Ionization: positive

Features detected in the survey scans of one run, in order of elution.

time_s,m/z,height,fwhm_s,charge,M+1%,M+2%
1040,478.431,1.3e1,5,-,-,-
1040,659.625,3.4e1,4,-,-,-
1040,531.380,2.3e1,5,-,-,-
1040,504.458,1.7e1,8,-,-,-
1040,575.402,1.6e1,4,-,-,-
1041,672.641,4.2e1,13,-,-,-
1041,548.522,3.7e1,6,-,-,-
1041,522.509,3.3e1,5,-,-,-
1041,698.668,2.8e1,3,-,-,-
1041,643.595,2.5e1,3,-,-,-
1041,129.991,2.0e1,6,-,-,-
1041,509.493,2.0e1,3,-,-,-
1041,704.677,4.1e1,4,-,-,-
1041,510.504,3.8e1,16,-,-,-
1041,546.499,2.5e1,6,-,-,-
1041,669.605,2.5e1,3,-,-,-
1041,532.491,1.7e1,6,-,-,-
1042,538.523,4.3e1,5,-,-,-
1042,542.560,2.3e1,2,-,-,-
1042,506.472,1.9e1,7,-,-,-
1042,725.666,1.7e1,3,-,-,-
1042,483.451,1.1e1,5,-,-,-
1042,821.567,1.0e1,3,-,-,-
1042,780.712,9.1e0,3,-,-,-
1043,510.491,3.5e1,9,-,-,-
1043,413.273,3.1e1,5,-,-,-
1043,521.490,2.3e1,10,-,-,-
1043,744.715,2.1e1,4,-,-,-
1043,555.576,1.4e1,4,-,-,-
1043,638.656,4.2e1,6,-,-,-
1043,601.548,3.8e1,3,-,-,-
1043,536.513,3.8e1,4,-,-,-
1044,628.568,3.8e1,9,-,-,-
1044,600.545,3.4e1,7,-,-,-
1044,670.621,2.4e1,4,-,-,-
1044,519.449,2.3e1,6,-,-,-
1044,103.957,2.1e1,5,-,-,-
1044,482.478,1.5e1,6,-,-,-
1044,102.093,1.8e1,7,-,-,-
1044,236.986,1.3e1,10,-,-,-
1044,474.394,6.1e0,5,-,-,-
1045,657.596,3.6e1,6,-,-,-
1045,629.580,3.6e1,4,-,-,-
1045,631.601,3.3e1,5,-,-,-
1045,533.484,2.3e1,4,-,-,-
1045,391.284,1.9e1,5,-,-,-
1045,538.531,4.3e1,6,-,-,-
1045,591.563,4.1e1,5,-,-,-
1045,623.633,3.8e1,5,-,-,-
1045,641.553,2.2e1,4,-,-,-
1045,542.551,1.8e1,4,-,-,-
1045,516.458,1.1e1,6,-,-,-
1045,111.020,9.0e0,6,-,-,-
1046,591.555,3.9e1,4,-,-,-
1046,615.550,3.4e1,6,-,-,-
1046,687.645,3.1e1,4,-,-,-
1046,719.718,1.8e1,5,-,-,-
1046,754.711,1.7e1,3,-,-,-
1046,112.117,1.2e1,6,-,-,-
1046,562.518,3.9e1,4,-,-,-
1046,614.536,3.9e1,5,-,-,-
1046,720.701,3.2e1,5,-,-,-
1046,560.519,3.1e1,5,-,-,-
1046,543.463,1.7e1,4,-,-,-
1046,529.436,1.2e1,4,-,-,-
1046,503.428,1.1e1,5,-,-,-
1047,553.551,3.4e1,6,-,-,-
1047,226.952,2.6e1,6,-,-,-
1047,738.713,2.3e1,5,-,-,-
1047,709.614,1.7e1,5,-,-,-
1047,147.938,1.3e1,5,-,-,-
1047,673.632,4.1e1,18,-,-,-
1047,670.619,3.0e1,5,-,-,-
1047,413.267,2.7e1,7,-,-,-
1047,158.967,2.5e1,6,-,-,-
1047,697.655,2.3e1,4,-,-,-
1047,452.393,1.1e1,4,-,-,-
1048,182.192,3.7e1,6,-,-,-
1048,712.669,2.2e1,4,-,-,-
1048,229.148,1.2e1,5,-,-,-
1048,444.346,6.1e0,4,-,-,-
1048,710.673,3.5e1,3,-,-,-
1048,513.518,1.4e1,4,-,-,-
1049,581.574,4.2e1,5,-,-,-
1049,586.530,3.4e1,5,-,-,-
1049,714.683,2.6e1,5,-,-,-
1049,558.501,2.0e1,8,-,-,-
1049,487.366,1.5e1,4,-,-,-
1049,577.542,3.7e1,10,-,-,-
1049,589.534,3.4e1,5,-,-,-
1049,718.713,3.0e1,5,-,-,-
1049,615.554,2.8e1,3,-,-,-
1050,536.510,4.2e1,4,-,-,-
1050,684.627,3.1e1,7,-,-,-
1050,555.569,1.5e1,6,-,-,-
1050,105.962,8.0e0,4,-,-,-
1050,796.756,7.1e0,5,-,-,-
1050,522.489,3.0e1,5,-,-,-
1050,677.667,2.8e1,5,-,-,-
1050,547.503,2.7e1,5,-,-,-
